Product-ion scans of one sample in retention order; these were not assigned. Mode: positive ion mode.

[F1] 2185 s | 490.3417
378.2256 82
433.3287 168
434.2850 999
472.4745 160
473.4102 110

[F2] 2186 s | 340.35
304.3457 90
305.3247 460
312.3076 44
322.3405 193
323.3503 999

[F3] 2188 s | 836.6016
227.1949 999
255.2242 66
487.4109 44
651.5930 575
819.6652 236

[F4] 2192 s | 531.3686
403.4589 75
419.3117 88
457.2756 160
459.4412 153
473.6680 120
475.2797 953
485.4866 64
486.3818 145
513.3239 999
514.3708 123

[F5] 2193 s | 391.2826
113.1177 293
148.9944 999
167.0357 205
261.2110 125
279.0967 920
373.4099 168

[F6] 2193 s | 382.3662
282.3149 46
284.3304 244
322.3457 368
323.3300 999
354.3721 271
364.3581 172
382.3708 630

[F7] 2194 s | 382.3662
270.3223 44
323.3979 326
337.4078 77
354.4024 928
364.3917 999
365.4476 80

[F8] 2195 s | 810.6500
120.9657 120
184.0730 917
207.9978 999
227.1998 50
339.2893 89
361.1927 66
603.5317 293
625.5150 313

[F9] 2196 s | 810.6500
417.2748 139
473.3148 999
625.5646 193

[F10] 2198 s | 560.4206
473.3988 999
475.3529 128
476.3362 319
502.4437 164
504.3225 142
514.7894 146
541.5743 233
542.4397 548
543.2869 341
551.9333 94

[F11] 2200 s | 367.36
97.1190 90
109.0955 118
111.1049 96
123.1081 129
125.1166 86
137.0721 101
149.1511 108
191.1880 164
331.3765 318
349.3631 999

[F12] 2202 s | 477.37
109.1049 51
137.1361 46
151.1411 113
193.2169 47
420.3929 54
421.3653 184
441.5300 62
459.4771 999
460.3792 124

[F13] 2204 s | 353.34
123.1186 130
125.1471 82
143.1359 64
191.2261 84
239.2196 64
255.2797 54
297.3063 50
303.3543 55
335.3638 999
336.3936 67

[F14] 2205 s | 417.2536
305.1292 245
361.1916 999
417.2542 108

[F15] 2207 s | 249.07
109.1465 403
135.0484 359
137.1106 582
149.1692 999
175.0824 774
179.1101 773
191.1365 457
193.0183 880
203.1649 649
221.0173 440

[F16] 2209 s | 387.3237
173.0889 93
201.1022 999
219.1056 110
331.2182 45
369.3886 243
370.3127 547
387.3231 604

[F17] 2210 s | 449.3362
109.1172 54
151.1727 53
371.1938 55
389.4240 46
391.3519 87
393.4115 79
403.4588 56
413.4592 95
431.4187 999
432.2850 81

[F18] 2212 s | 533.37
421.4125 54
459.4549 63
473.4289 457
474.4015 203
475.4566 243
477.3823 84
487.5455 57
497.5137 89
515.4579 999
516.5650 139

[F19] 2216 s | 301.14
217.1211 7
240.2319 19
245.0761 11
272.2576 138
273.2611 52
282.3142 28
283.3156 7
301.1402 999

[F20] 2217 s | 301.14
135.1633 216
213.1580 242
231.1664 134
243.0619 120
245.2329 252
265.3268 127
272.2779 724
273.2648 218
283.2629 999
284.1740 400

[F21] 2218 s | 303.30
95.0796 359
121.0970 473
135.0939 999
149.1251 849
163.1338 790
177.1096 539
191.1909 418
233.2575 398
247.2828 450
303.3013 778

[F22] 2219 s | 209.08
139.0911 97
149.0207 910
167.0089 461
182.1505 64
191.0652 999

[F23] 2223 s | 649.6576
312.3276 999
338.3630 274
631.6238 41

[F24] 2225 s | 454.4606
394.2913 99
419.4274 47
422.3769 52
436.4577 266
437.3861 999

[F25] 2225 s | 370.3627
284.3299 45
296.2948 44
310.3459 59
314.1865 118
314.3403 56
324.3253 503
325.3286 228
340.3564 65
352.3566 999
370.3622 470

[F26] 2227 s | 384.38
298.3094 92
323.3300 999
328.3200 45
366.3720 166
384.3827 771

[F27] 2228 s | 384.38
146.1163 61
323.3827 999
328.3719 103
366.4302 471

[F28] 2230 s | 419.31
109.1012 42
123.1168 58
149.0231 999
149.0595 54
306.1341 44
307.1358 56
362.1952 110
363.1986 346

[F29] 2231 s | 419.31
85.1102 261
127.1191 824
141.1597 183
149.0298 190
261.1375 316
275.1355 999
289.1606 218
293.1495 362
363.2121 397
401.3681 206

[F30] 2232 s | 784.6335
120.9657 82
184.0729 550
207.9976 629
305.1283 41
312.3258 61
361.1917 999
417.2542 986
473.3165 283
577.5159 184
599.5018 72

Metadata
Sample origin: Homo sapiens
Mass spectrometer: LTQ Orbitrap Velos
Study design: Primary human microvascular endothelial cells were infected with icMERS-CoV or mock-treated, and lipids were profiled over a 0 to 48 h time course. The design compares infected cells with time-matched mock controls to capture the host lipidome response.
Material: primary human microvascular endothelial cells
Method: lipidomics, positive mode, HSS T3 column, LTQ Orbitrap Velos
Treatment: mock infection
Extract: MPLEx chloroform phase (lipids)
Time: 24 h
Study: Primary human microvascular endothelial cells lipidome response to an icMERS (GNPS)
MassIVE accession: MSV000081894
